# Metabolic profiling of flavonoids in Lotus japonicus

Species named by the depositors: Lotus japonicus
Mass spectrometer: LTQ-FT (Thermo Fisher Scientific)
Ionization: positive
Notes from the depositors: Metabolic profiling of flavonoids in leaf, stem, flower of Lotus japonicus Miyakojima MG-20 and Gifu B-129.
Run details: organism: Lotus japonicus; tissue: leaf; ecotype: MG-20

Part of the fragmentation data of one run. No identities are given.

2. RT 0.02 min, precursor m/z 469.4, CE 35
[233.2, 10],[235.2, 100],[236.9, 14],[297.0, 20],[311.1, 10],[423.0, 10],[425.0, 19],[426.8, 16],[427.8, 18],[428.9, 20]

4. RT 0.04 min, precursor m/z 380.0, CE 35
[309.9, 21],[311.0, 41],[311.9, 100],[313.0, 12]

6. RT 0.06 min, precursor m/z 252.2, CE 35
[207.1, 100],[208.2, 7]

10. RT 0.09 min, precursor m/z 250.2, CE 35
[101.1, 7],[115.0, 33],[117.0, 10],[172.9, 100],[174.1, 9],[175.0, 8],[231.0, 6]

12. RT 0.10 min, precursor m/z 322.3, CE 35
[249.0, 94],[275.0, 26],[276.2, 17],[277.0, 24],[280.0, 81],[281.1, 100],[282.0, 43],[287.2, 28],[303.0, 28],[304.7, 18]

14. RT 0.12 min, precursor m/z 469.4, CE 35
[235.3, 100],[297.3, 4],[422.0, 4],[423.1, 6],[425.0, 13],[427.6, 23],[428.9, 12],[451.0, 8],[451.9, 6]

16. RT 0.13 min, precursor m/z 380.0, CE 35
[309.9, 17],[310.9, 41],[311.9, 100],[312.9, 14]

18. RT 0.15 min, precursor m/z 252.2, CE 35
[207.0, 100],[208.2, 8]

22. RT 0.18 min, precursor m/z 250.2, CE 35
[101.0, 6],[114.9, 33],[117.1, 12],[173.0, 100],[174.1, 11],[175.0, 8],[231.0, 5]

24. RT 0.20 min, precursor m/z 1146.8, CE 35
[1101.4, 100]

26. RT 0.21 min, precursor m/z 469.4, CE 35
[235.2, 100],[297.3, 6],[423.2, 6],[425.2, 10],[427.0, 11],[427.8, 16],[428.8, 14],[445.6, 5],[451.2, 5]

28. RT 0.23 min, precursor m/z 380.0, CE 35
[310.0, 16],[311.0, 41],[312.0, 100],[313.0, 11]

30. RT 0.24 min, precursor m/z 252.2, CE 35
[207.1, 100],[208.1, 7]

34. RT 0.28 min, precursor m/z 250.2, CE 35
[101.0, 6],[115.0, 29],[117.2, 12],[173.0, 100],[174.0, 10],[175.0, 8],[231.0, 5]

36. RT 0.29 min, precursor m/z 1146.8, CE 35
[1101.4, 100]

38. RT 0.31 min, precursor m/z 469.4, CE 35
[235.3, 100],[297.1, 27],[421.7, 19],[423.0, 19],[423.8, 19],[425.0, 23],[426.8, 27],[427.8, 29],[428.9, 57],[449.7, 16]

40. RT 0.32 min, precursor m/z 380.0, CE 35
[310.0, 17],[311.0, 40],[312.0, 100],[313.1, 12]

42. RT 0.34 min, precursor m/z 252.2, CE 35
[207.1, 100],[208.1, 9]

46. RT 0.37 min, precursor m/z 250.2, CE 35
[101.1, 6],[115.0, 31],[117.0, 12],[173.1, 100],[174.2, 9],[175.1, 7],[231.0, 4]

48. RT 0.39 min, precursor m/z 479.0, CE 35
[437.9, 100],[439.0, 18],[455.7, 15]

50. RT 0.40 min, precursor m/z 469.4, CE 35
[235.3, 100],[297.1, 30],[423.0, 14],[424.1, 18],[425.1, 43],[426.9, 21],[427.9, 25],[428.9, 44],[451.0, 18],[452.1, 21]

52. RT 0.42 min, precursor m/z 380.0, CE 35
[310.0, 17],[311.0, 38],[312.0, 100],[313.0, 10]

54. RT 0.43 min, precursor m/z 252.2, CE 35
[207.1, 100],[208.1, 9]

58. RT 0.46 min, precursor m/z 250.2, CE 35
[101.0, 7],[115.0, 30],[116.9, 13],[173.0, 100],[174.0, 10],[175.0, 7],[230.9, 5]

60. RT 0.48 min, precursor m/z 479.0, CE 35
[438.0, 100],[439.0, 15],[455.1, 9],[456.0, 8]

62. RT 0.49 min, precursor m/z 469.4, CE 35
[235.2, 100],[237.0, 16],[297.2, 38],[422.8, 17],[425.0, 48],[427.0, 23],[427.9, 36],[428.9, 58],[429.8, 15],[445.5, 18]

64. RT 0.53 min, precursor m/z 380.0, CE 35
[309.9, 17],[310.9, 43],[311.9, 100],[313.0, 12]

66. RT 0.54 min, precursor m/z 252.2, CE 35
[207.0, 100],[208.1, 9]

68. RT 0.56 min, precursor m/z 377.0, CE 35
[307.9, 100],[309.1, 21],[309.9, 93]

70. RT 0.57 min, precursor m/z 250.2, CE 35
[101.0, 5],[115.0, 30],[117.1, 11],[173.0, 100],[174.1, 12],[175.0, 5],[231.0, 7]

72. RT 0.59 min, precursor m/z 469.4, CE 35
[233.3, 10],[235.3, 100],[237.0, 8],[297.2, 9],[422.8, 11],[425.1, 22],[426.7, 8],[427.8, 24],[428.8, 32],[450.9, 10]

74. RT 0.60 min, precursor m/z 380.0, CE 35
[310.0, 26],[311.0, 45],[312.0, 100],[313.0, 12]

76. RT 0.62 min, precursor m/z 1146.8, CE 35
[1101.4, 100]

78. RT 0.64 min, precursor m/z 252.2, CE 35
[207.1, 100],[208.1, 10]

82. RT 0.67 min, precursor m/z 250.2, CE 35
[101.1, 6],[114.9, 30],[117.1, 10],[173.0, 100],[174.0, 9],[175.0, 9],[231.0, 5]

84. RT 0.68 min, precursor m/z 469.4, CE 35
[235.2, 100],[237.0, 8],[412.7, 6],[423.1, 6],[425.2, 13],[427.8, 22],[428.8, 18],[445.6, 7],[451.0, 6],[451.8, 7]

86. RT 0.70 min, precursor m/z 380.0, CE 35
[309.9, 19],[311.0, 44],[312.0, 100],[312.9, 13]

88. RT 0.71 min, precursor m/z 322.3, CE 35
[249.1, 51],[254.1, 24],[275.1, 15],[276.3, 13],[279.8, 86],[281.1, 100],[281.9, 33],[287.2, 26],[303.0, 15],[304.0, 19]

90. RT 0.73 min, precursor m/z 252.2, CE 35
[207.0, 100],[208.2, 12]

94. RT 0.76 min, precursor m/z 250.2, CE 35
[101.0, 8],[115.0, 30],[117.0, 11],[173.0, 100],[174.0, 10],[175.0, 10],[231.2, 5]

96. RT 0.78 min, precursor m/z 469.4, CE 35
[235.2, 100],[297.2, 12],[423.0, 9],[425.0, 15],[426.9, 9],[427.8, 19],[428.8, 26],[445.7, 8],[446.8, 8],[451.1, 11]

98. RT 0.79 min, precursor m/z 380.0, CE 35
[310.0, 20],[311.0, 45],[312.0, 100],[313.0, 14]

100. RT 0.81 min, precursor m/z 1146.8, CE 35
[1101.4, 100]

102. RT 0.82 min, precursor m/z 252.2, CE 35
[207.0, 100],[208.1, 10]

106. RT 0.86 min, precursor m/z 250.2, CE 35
[101.0, 7],[115.0, 32],[117.0, 12],[173.0, 100],[174.0, 11],[175.0, 11],[231.0, 4]

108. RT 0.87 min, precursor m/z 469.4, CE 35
[235.2, 100],[237.1, 9],[297.1, 15],[412.8, 13],[422.9, 7],[423.8, 11],[425.0, 15],[426.9, 11],[427.9, 20],[428.9, 25]

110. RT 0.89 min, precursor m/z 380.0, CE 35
[310.0, 16],[311.0, 46],[312.0, 100],[313.0, 13]

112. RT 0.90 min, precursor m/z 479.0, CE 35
[438.0, 100],[439.0, 14],[455.5, 12]

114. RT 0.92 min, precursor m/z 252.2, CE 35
[207.1, 100],[208.1, 10]

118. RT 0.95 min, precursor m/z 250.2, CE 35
[101.1, 5],[114.9, 32],[117.0, 10],[173.0, 100],[174.1, 11],[175.0, 7],[231.0, 5]

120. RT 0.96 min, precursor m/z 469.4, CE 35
[233.3, 19],[235.2, 100],[297.1, 26],[423.0, 17],[424.0, 18],[425.2, 23],[427.8, 20],[428.8, 37],[450.9, 14],[451.9, 18]

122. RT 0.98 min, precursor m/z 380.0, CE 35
[309.9, 23],[310.9, 43],[311.9, 100],[313.0, 14]

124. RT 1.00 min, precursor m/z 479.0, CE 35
[438.0, 100],[439.0, 16],[455.5, 14]

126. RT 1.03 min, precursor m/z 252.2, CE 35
[207.1, 100],[208.2, 11]

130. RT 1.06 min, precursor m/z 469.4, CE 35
[235.3, 100],[237.1, 13],[297.2, 17],[425.1, 32],[426.9, 13],[427.8, 15],[428.9, 42],[449.3, 8],[451.2, 21],[453.3, 8]

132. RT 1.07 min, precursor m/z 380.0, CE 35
[310.0, 24],[311.1, 58],[312.0, 100],[313.1, 15]

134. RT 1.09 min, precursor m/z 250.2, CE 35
[101.0, 5],[115.0, 29],[117.1, 11],[173.0, 100],[174.0, 8],[175.0, 10],[230.9, 5]

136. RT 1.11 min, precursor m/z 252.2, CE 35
[207.1, 100],[208.2, 10]

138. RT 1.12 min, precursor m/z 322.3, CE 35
[249.1, 75],[254.0, 18],[275.1, 16],[279.8, 100],[281.0, 84],[281.9, 41],[287.1, 21],[302.8, 15],[303.6, 16],[304.9, 13]

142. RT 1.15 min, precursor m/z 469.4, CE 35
[235.2, 100],[237.0, 13],[297.1, 19],[422.3, 18],[424.2, 15],[425.0, 28],[426.9, 17],[427.8, 31],[428.8, 47],[451.1, 16]
